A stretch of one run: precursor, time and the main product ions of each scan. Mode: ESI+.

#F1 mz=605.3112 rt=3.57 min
{"mz_array": [605.310, 603.720, 603.292, 603.078, 602.555, 602.298, 601.067, 597.796, 597.263, 596.790, 579.686, 575.817, 556.972, 471.265, 254.132, 187.115, 185.164, 185.061, 169.134, 136.074, 134.042, 130.049, 129.102, 120.081, 102.057, 88.038], "intensity_array": [1.000, 0.032, 0.070, 0.034, 0.031, 0.088, 0.040, 0.038, 0.031, 0.033, 0.031, 0.038, 0.031, 0.032, 0.040, 0.053, 0.039, 0.036, 0.034, 0.037, 0.034, 0.034, 0.055, 0.101, 0.054, 0.031]}

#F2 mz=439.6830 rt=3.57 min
{"mz_array": [439.683, 437.210, 429.702, 421.191, 402.220, 395.221, 389.900, 377.746, 367.821, 367.142, 366.149, 353.875, 346.199, 324.174, 311.138, 301.131, 292.149, 275.120, 243.131, 237.866, 237.101, 233.044, 229.093, 212.101, 209.076, 155.090, 154.066, 151.087, 139.112, 129.107, 120.078, 116.072, 102.054, 86.095, 85.027], "intensity_array": [1.000, 0.083, 0.067, 0.079, 0.071, 0.075, 0.087, 0.075, 0.083, 0.099, 0.073, 0.075, 0.079, 0.116, 0.160, 0.067, 0.065, 0.197, 0.079, 0.099, 0.069, 0.069, 0.071, 0.067, 0.071, 0.071, 0.075, 0.099, 0.065, 0.128, 0.107, 0.079, 0.136, 0.077, 0.073]}

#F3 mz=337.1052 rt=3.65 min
{"mz_array": [337.107, 335.175, 332.106, 330.108, 313.138, 305.705, 296.101, 292.149, 291.697, 289.051, 272.070, 265.122, 256.139, 244.984, 243.035, 230.993, 221.229, 203.007, 197.152, 196.039, 193.117, 175.101, 175.034, 174.123, 164.091, 158.027, 148.048, 144.094, 133.103, 130.084, 130.048, 120.080, 109.037, 99.044, 95.086, 91.024], "intensity_array": [1.000, 0.118, 0.056, 0.072, 0.059, 0.064, 0.072, 0.064, 0.091, 0.072, 0.064, 0.134, 0.075, 0.064, 0.099, 0.083, 0.061, 0.064, 0.064, 0.053, 0.053, 0.080, 0.067, 0.061, 0.051, 0.056, 0.067, 0.080, 0.070, 0.064, 0.053, 0.088, 0.078, 0.061, 0.051, 0.072]}

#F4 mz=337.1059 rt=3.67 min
{"mz_array": [337.105, 335.150, 335.127, 328.139, 326.095, 317.147, 315.181, 306.136, 294.020, 291.165, 289.146, 285.124, 283.172, 281.105, 279.121, 277.118, 237.052, 227.158, 227.132, 224.078, 222.975, 214.091, 211.018, 179.048, 175.967, 169.078, 141.097, 141.068, 139.117, 132.100, 129.091, 120.085, 106.065, 91.056], "intensity_array": [1.000, 0.066, 0.038, 0.056, 0.056, 0.091, 0.066, 0.044, 0.066, 0.094, 0.100, 0.113, 0.078, 0.144, 0.050, 0.063, 0.041, 0.075, 0.078, 0.069, 0.050, 0.100, 0.066, 0.107, 0.100, 0.044, 0.069, 0.091, 0.091, 0.047, 0.094, 0.063, 0.060, 0.088]}

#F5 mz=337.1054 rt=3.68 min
{"mz_array": [337.104, 335.163, 335.076, 330.129, 322.202, 313.107, 304.126, 301.053, 300.127, 294.138, 292.012, 291.019, 290.098, 285.062, 283.007, 273.115, 266.080, 260.983, 253.295, 251.154, 247.144, 238.087, 237.027, 190.067, 179.049, 179.028, 169.136, 165.094, 136.925, 129.101, 121.081, 120.080, 116.072, 86.095, 86.060, 76.020], "intensity_array": [1.000, 0.045, 0.057, 0.066, 0.062, 0.073, 0.052, 0.081, 0.047, 0.076, 0.073, 0.111, 0.059, 0.047, 0.055, 0.092, 0.045, 0.064, 0.050, 0.045, 0.055, 0.069, 0.052, 0.045, 0.064, 0.057, 0.050, 0.043, 0.052, 0.064, 0.090, 0.071, 0.066, 0.045, 0.057, 0.045]}

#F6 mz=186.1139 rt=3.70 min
{"mz_array": [186.115, 181.016, 164.987, 164.116, 163.096, 161.973, 149.011, 146.993, 140.105, 140.030, 129.116, 127.095, 126.098, 112.114, 84.961], "intensity_array": [1.000, 0.220, 0.180, 0.112, 0.140, 0.104, 0.072, 0.140, 0.288, 0.104, 0.072, 0.104, 0.180, 0.056, 0.104]}

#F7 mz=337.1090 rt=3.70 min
{"mz_array": [337.108, 334.869, 331.220, 324.173, 318.052, 317.148, 281.012, 264.144, 261.149, 258.111, 249.131, 230.105, 213.852, 198.123, 181.047, 179.144, 179.049, 177.013, 173.080, 167.025, 162.025, 146.065, 141.127, 139.118, 116.062, 115.085, 104.054, 78.016], "intensity_array": [1.000, 0.144, 0.108, 0.121, 0.103, 0.188, 0.072, 0.130, 0.076, 0.184, 0.103, 0.058, 0.076, 0.103, 0.229, 0.112, 0.197, 0.157, 0.063, 0.108, 0.099, 0.103, 0.121, 0.188, 0.117, 0.126, 0.135, 0.126]}

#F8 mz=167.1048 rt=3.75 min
{"mz_array": [167.105, 162.008, 156.034, 145.002, 143.999, 140.106, 125.988, 84.959], "intensity_array": [1.000, 0.047, 0.077, 0.043, 0.194, 0.051, 0.085, 0.156]}

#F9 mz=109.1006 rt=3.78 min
{"mz_array": [109.104, 105.014, 96.007, 87.005], "intensity_array": [1.000, 0.095, 0.098, 0.101]}

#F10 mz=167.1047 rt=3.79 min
{"mz_array": [167.105, 163.009, 162.007, 160.077, 156.064, 151.095, 149.011, 143.999, 143.025, 130.993, 125.989, 125.965, 124.084, 102.972, 93.067, 84.958], "intensity_array": [1.000, 0.050, 0.055, 0.111, 0.082, 0.063, 0.142, 0.459, 0.087, 0.063, 0.116, 0.071, 0.058, 0.216, 0.032, 0.124]}

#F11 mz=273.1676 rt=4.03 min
{"mz_array": [273.170, 271.177, 258.056, 257.136, 236.111, 217.020, 213.035, 212.099, 169.026, 168.116, 132.013, 96.083, 85.030], "intensity_array": [1.000, 0.148, 0.122, 0.111, 0.048, 0.056, 0.122, 0.096, 0.048, 0.052, 0.089, 0.089, 0.085]}

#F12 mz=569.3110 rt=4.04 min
{"mz_array": [569.311, 567.297, 566.781, 566.132, 565.414, 561.116, 548.637, 533.908, 527.760, 525.614, 524.613, 514.623, 511.413, 479.238, 476.275, 413.731, 402.172, 392.196, 381.202, 352.168, 343.221, 342.940, 329.190, 326.176, 322.064, 273.124, 252.125, 250.118, 230.122, 226.104, 209.130, 183.151, 135.043, 126.073, 120.077, 86.097], "intensity_array": [1.000, 0.073, 0.071, 0.045, 0.049, 0.045, 0.038, 0.043, 0.039, 0.037, 0.037, 0.058, 0.044, 0.048, 0.038, 0.038, 0.043, 0.044, 0.049, 0.042, 0.042, 0.037, 0.045, 0.044, 0.037, 0.038, 0.039, 0.039, 0.041, 0.037, 0.036, 0.045, 0.037, 0.038, 0.048, 0.137]}

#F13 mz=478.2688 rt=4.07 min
{"mz_array": [478.270, 476.320, 476.262, 475.961, 457.748, 450.013, 437.253, 436.754, 405.028, 387.959, 386.952, 318.138, 314.157, 263.137, 257.140, 255.112, 230.132, 226.122, 212.077, 212.011, 181.061, 173.128, 139.067, 129.104, 114.054, 88.041, 86.094, 86.064, 84.081], "intensity_array": [1.000, 0.104, 0.126, 0.218, 0.113, 0.138, 0.101, 0.107, 0.120, 0.113, 0.120, 0.098, 0.098, 0.178, 0.107, 0.135, 0.104, 0.141, 0.132, 0.098, 0.147, 0.132, 0.101, 0.224, 0.405, 0.166, 0.132, 0.147, 0.264]}

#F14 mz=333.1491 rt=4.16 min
{"mz_array": [333.149, 316.160, 314.138, 304.988, 295.047, 288.063, 276.126, 270.116, 269.116, 265.100, 251.039, 249.100, 231.986, 230.119, 222.883, 212.109, 211.994, 195.065, 191.032, 186.016, 181.070, 172.134, 166.123, 166.015, 150.065, 149.059, 146.998, 137.099, 122.027, 120.080, 112.991, 105.032, 99.043, 97.007, 89.041, 86.092], "intensity_array": [1.000, 0.078, 0.136, 0.099, 0.086, 0.123, 0.111, 0.156, 0.115, 0.074, 0.107, 0.115, 0.111, 0.444, 0.103, 0.165, 0.111, 0.082, 0.144, 0.095, 0.091, 0.140, 0.086, 0.132, 0.107, 0.403, 0.128, 0.202, 0.099, 0.123, 0.095, 0.099, 0.317, 0.107, 0.148, 0.103]}

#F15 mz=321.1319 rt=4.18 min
{"mz_array": [312.923, 310.040, 309.027, 308.030, 304.022, 302.121, 300.157, 291.072, 290.022, 288.050, 282.079, 281.010, 278.026, 275.121, 270.067, 269.014, 265.104, 263.009, 256.089, 252.956, 246.991, 242.099, 228.967, 190.938, 187.089, 175.024, 157.130, 154.942, 143.026, 128.058, 102.038, 89.064], "intensity_array": [0.386, 0.500, 0.273, 0.386, 0.386, 0.386, 0.318, 0.546, 0.546, 0.432, 0.636, 0.523, 0.682, 1.000, 0.546, 0.659, 0.386, 0.477, 0.318, 0.591, 0.841, 0.773, 0.386, 0.546, 0.432, 0.727, 0.750, 0.477, 0.273, 0.568, 0.432, 0.568]}

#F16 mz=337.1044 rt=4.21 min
{"mz_array": [337.109, 335.287, 335.191, 335.126, 323.143, 321.166, 319.140, 301.952, 294.112, 282.896, 271.993, 270.173, 265.023, 258.107, 245.073, 213.088, 211.143, 211.012, 207.143, 207.016, 191.060, 179.049, 141.054, 139.110, 120.086, 119.007, 105.055, 104.052], "intensity_array": [1.000, 0.069, 0.055, 0.048, 0.107, 0.059, 0.065, 0.117, 0.083, 0.055, 0.090, 0.052, 0.079, 0.069, 0.100, 0.083, 0.107, 0.135, 0.041, 0.072, 0.114, 0.052, 0.052, 0.093, 0.093, 0.055, 0.065, 0.114]}

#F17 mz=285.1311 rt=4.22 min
{"mz_array": [285.132, 283.268, 283.114, 259.036, 220.003, 216.991, 210.972, 193.034, 191.023, 184.058, 172.008, 160.029, 159.094, 157.085, 156.011, 141.153, 139.050, 129.092, 117.072], "intensity_array": [1.000, 0.086, 0.080, 0.086, 0.032, 0.045, 0.064, 0.056, 0.056, 0.091, 0.064, 0.059, 0.070, 0.064, 0.048, 0.051, 0.067, 0.035, 0.053]}

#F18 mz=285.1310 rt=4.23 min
{"mz_array": [285.131, 279.990, 249.081, 245.112, 239.045, 233.947, 220.968, 214.033, 202.999, 196.075, 186.003, 184.986, 179.072, 177.063, 169.077, 165.915, 163.112, 160.006, 156.011, 149.012, 145.050, 139.004, 115.075, 95.003], "intensity_array": [1.000, 0.058, 0.063, 0.094, 0.035, 0.038, 0.081, 0.058, 0.086, 0.058, 0.056, 0.054, 0.033, 0.050, 0.035, 0.033, 0.044, 0.052, 0.040, 0.075, 0.050, 0.038, 0.052, 0.035]}

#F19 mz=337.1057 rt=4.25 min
{"mz_array": [337.105, 335.254, 335.126, 332.101, 319.306, 312.126, 311.939, 297.110, 292.071, 281.163, 263.004, 245.161, 234.113, 232.929, 229.149, 225.017, 214.033, 210.041, 159.067, 157.963, 149.106, 147.998, 142.030, 130.047, 120.081, 115.089, 107.048, 89.059, 86.096, 84.113], "intensity_array": [1.000, 0.052, 0.071, 0.052, 0.059, 0.047, 0.042, 0.059, 0.075, 0.047, 0.078, 0.068, 0.031, 0.047, 0.042, 0.078, 0.071, 0.094, 0.047, 0.054, 0.045, 0.066, 0.054, 0.047, 0.061, 0.068, 0.042, 0.049, 0.035, 0.056]}

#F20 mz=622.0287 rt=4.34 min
{"mz_array": [622.030, 620.341, 619.342, 618.665, 609.962, 583.813, 558.015, 546.107, 540.001, 519.818, 504.832, 494.001, 477.990, 455.982, 435.759, 427.238, 415.970, 410.148, 400.666, 393.970, 373.963, 349.977, 305.103, 290.925, 289.945, 288.936, 254.935, 247.933, 246.919, 217.133, 213.110, 191.965, 136.076, 129.105, 101.071, 86.097], "intensity_array": [1.000, 0.059, 0.073, 0.029, 0.024, 0.023, 0.031, 0.023, 0.059, 0.026, 0.028, 0.032, 0.024, 0.022, 0.022, 0.024, 0.024, 0.022, 0.026, 0.051, 0.026, 0.027, 0.022, 0.027, 0.024, 0.034, 0.026, 0.026, 0.039, 0.022, 0.023, 0.022, 0.034, 0.023, 0.031, 0.027]}

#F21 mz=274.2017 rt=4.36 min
{"mz_array": [274.204, 258.074, 256.128, 254.076, 231.982, 229.125, 226.086, 225.992, 218.051, 217.076, 216.136, 215.129, 213.103, 209.037, 183.982, 181.011, 177.068, 176.023, 171.915, 170.092, 169.036, 126.057, 120.083, 111.009, 95.084, 85.030], "intensity_array": [1.000, 0.086, 0.066, 0.060, 0.052, 0.072, 0.060, 0.103, 0.063, 0.077, 0.060, 0.195, 0.063, 0.057, 0.077, 0.075, 0.086, 0.077, 0.075, 0.060, 0.115, 0.069, 0.103, 0.057, 0.092, 0.186]}

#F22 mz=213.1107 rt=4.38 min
{"mz_array": [213.111, 206.029, 195.116, 189.983, 186.089, 177.058, 132.960, 125.986, 115.034, 84.961], "intensity_array": [1.000, 0.102, 0.098, 0.077, 0.085, 0.098, 0.119, 0.089, 0.047, 0.098]}

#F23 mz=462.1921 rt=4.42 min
{"mz_array": [462.193, 453.083, 442.737, 432.466, 417.447, 407.488, 399.161, 398.128, 387.155, 360.785, 344.152, 340.820, 339.204, 333.145, 320.000, 308.090, 292.098, 289.042, 281.917, 276.171, 273.099, 252.937, 231.047, 230.917, 230.120, 200.097, 193.139, 179.040, 177.036, 162.008, 159.003, 143.082, 133.103, 131.049, 130.048, 116.073], "intensity_array": [1.000, 0.052, 0.058, 0.056, 0.080, 0.069, 0.076, 0.056, 0.121, 0.078, 0.069, 0.052, 0.058, 0.284, 0.052, 0.056, 0.058, 0.058, 0.052, 0.058, 0.061, 0.050, 0.083, 0.061, 0.172, 0.061, 0.058, 0.080, 0.803, 0.058, 0.061, 0.054, 0.056, 0.050, 0.119, 0.087]}

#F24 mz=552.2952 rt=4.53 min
{"mz_array": [549.579, 528.283, 527.799, 527.619, 527.284, 526.944, 520.002, 489.140, 488.438, 476.778, 439.483, 427.241, 350.229, 329.211, 313.047, 299.217, 291.176, 288.947, 262.121, 245.093, 237.129, 220.109, 187.088, 183.150, 169.177, 167.071, 166.058, 164.074, 159.092, 144.079, 141.102, 132.077, 131.066, 129.103, 86.094, 85.028], "intensity_array": [0.078, 0.132, 0.087, 0.196, 0.135, 0.132, 0.096, 0.091, 0.078, 0.078, 0.078, 0.084, 0.105, 0.089, 0.084, 0.084, 0.078, 0.078, 0.272, 0.336, 0.183, 0.201, 0.096, 0.078, 0.094, 0.082, 0.080, 0.103, 1.000, 0.105, 0.075, 0.160, 0.087, 0.185, 0.121, 0.100]}

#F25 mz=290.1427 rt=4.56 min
{"mz_array": [290.142, 275.994, 273.120, 268.050, 266.918, 258.997, 258.121, 252.055, 251.044, 244.143, 234.105, 233.018, 232.116, 230.123, 227.109, 223.088, 213.116, 212.110, 207.120, 186.150, 183.002, 169.067, 152.071, 143.080, 140.983, 132.011, 127.065, 123.071, 123.028, 119.085, 118.090, 115.052, 107.086, 97.068, 95.085, 79.052], "intensity_array": [1.000, 0.055, 0.135, 0.053, 0.038, 0.044, 0.044, 0.038, 0.044, 0.111, 0.056, 0.049, 0.051, 0.073, 0.038, 0.042, 0.045, 0.093, 0.062, 0.129, 0.049, 0.075, 0.058, 0.051, 0.049, 0.064, 0.065, 0.067, 0.062, 0.049, 0.055, 0.047, 0.040, 0.051, 0.042, 0.058]}

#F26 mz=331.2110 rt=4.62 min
{"mz_array": [331.210, 329.197, 329.163, 329.122, 312.113, 311.193, 311.141, 293.106, 293.028, 289.023, 288.027, 275.031, 275.007, 271.158, 254.127, 251.012, 250.984, 249.084, 237.081, 233.032, 230.104, 227.035, 211.151, 211.062, 210.916, 210.182, 205.066, 205.043, 200.986, 177.057, 164.028, 149.059, 144.044, 141.026, 133.103, 112.022], "intensity_array": [1.000, 0.053, 0.036, 0.074, 0.093, 0.045, 0.034, 0.033, 0.052, 0.040, 0.057, 0.053, 0.065, 0.033, 0.053, 0.034, 0.031, 0.053, 0.043, 0.040, 0.045, 0.041, 0.031, 0.036, 0.040, 0.034, 0.033, 0.041, 0.043, 0.046, 0.033, 0.294, 0.057, 0.038, 0.040, 0.040]}

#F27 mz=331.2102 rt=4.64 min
{"mz_array": [331.207, 329.224, 329.186, 329.119, 328.915, 323.037, 306.997, 306.876, 304.086, 297.985, 288.964, 285.007, 284.086, 265.063, 258.990, 258.073, 257.118, 252.996, 247.015, 240.912, 235.085, 220.969, 201.078, 186.016, 183.012, 179.054, 177.004, 168.983, 155.107, 149.061, 132.088, 131.997, 127.028, 124.020, 109.103, 79.053], "intensity_array": [1.000, 0.035, 0.088, 0.069, 0.053, 0.039, 0.092, 0.037, 0.049, 0.049, 0.047, 0.039, 0.035, 0.053, 0.035, 0.051, 0.059, 0.071, 0.037, 0.057, 0.063, 0.059, 0.039, 0.049, 0.049, 0.057, 0.045, 0.033, 0.069, 0.356, 0.047, 0.035, 0.053, 0.033, 0.035, 0.069]}

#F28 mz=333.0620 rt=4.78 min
{"mz_array": [333.062, 331.212, 325.100, 315.176, 314.143, 304.279, 304.033, 298.977, 290.929, 278.053, 276.983, 270.069, 265.082, 258.023, 243.025, 242.177, 239.042, 215.081, 201.002, 199.138, 190.055, 184.076, 172.137, 160.107, 159.077, 150.063, 150.039, 149.061, 149.012, 147.927, 131.073, 127.113, 125.001, 89.042, 86.094, 79.048], "intensity_array": [1.000, 0.223, 0.028, 0.030, 0.039, 0.039, 0.036, 0.048, 0.036, 0.036, 0.036, 0.030, 0.045, 0.034, 0.036, 0.052, 0.042, 0.048, 0.030, 0.031, 0.040, 0.082, 0.030, 0.043, 0.028, 0.088, 0.027, 0.062, 0.043, 0.042, 0.036, 0.031, 0.033, 0.039, 0.030, 0.040]}

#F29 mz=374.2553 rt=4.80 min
{"mz_array": [374.255, 372.167, 370.197, 350.918, 343.183, 336.165, 326.017, 295.192, 287.027, 285.122, 267.065, 247.084, 237.147, 226.083, 225.129, 216.123, 213.986, 213.144, 213.105, 213.078, 195.137, 183.150, 177.090, 171.145, 169.104, 154.120, 151.112, 151.008, 136.892, 135.118, 135.081, 127.112, 117.067, 115.038, 97.058, 83.087], "intensity_array": [1.000, 0.046, 0.089, 0.074, 0.071, 0.056, 0.065, 0.071, 0.074, 0.068, 0.102, 0.062, 0.059, 0.077, 0.074, 0.059, 0.089, 0.161, 0.059, 0.046, 0.080, 0.086, 0.096, 0.068, 0.068, 0.059, 0.052, 0.062, 0.052, 0.059, 0.056, 0.068, 0.077, 0.062, 0.083, 0.062]}

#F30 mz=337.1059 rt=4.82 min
{"mz_array": [337.106, 335.112, 335.086, 333.350, 330.687, 322.135, 314.963, 314.176, 297.044, 281.122, 276.930, 273.990, 263.002, 252.000, 249.041, 248.922, 239.099, 217.026, 191.042, 161.942, 156.982, 152.017, 146.095, 146.026], "intensity_array": [1.000, 0.064, 0.046, 0.109, 0.064, 0.088, 0.082, 0.082, 0.043, 0.055, 0.079, 0.079, 0.079, 0.091, 0.109, 0.049, 0.082, 0.064, 0.076, 0.097, 0.076, 0.058, 0.073, 0.064]}

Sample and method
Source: Mus musculus
Mass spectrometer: Bruker impact HD (Q-TOF)
Material: fetal liver
Time: embryonic day 17.5
Dataset: Maternal and fetal metabolites during MIA (mouse) Streptomycin/control E17.5
Repository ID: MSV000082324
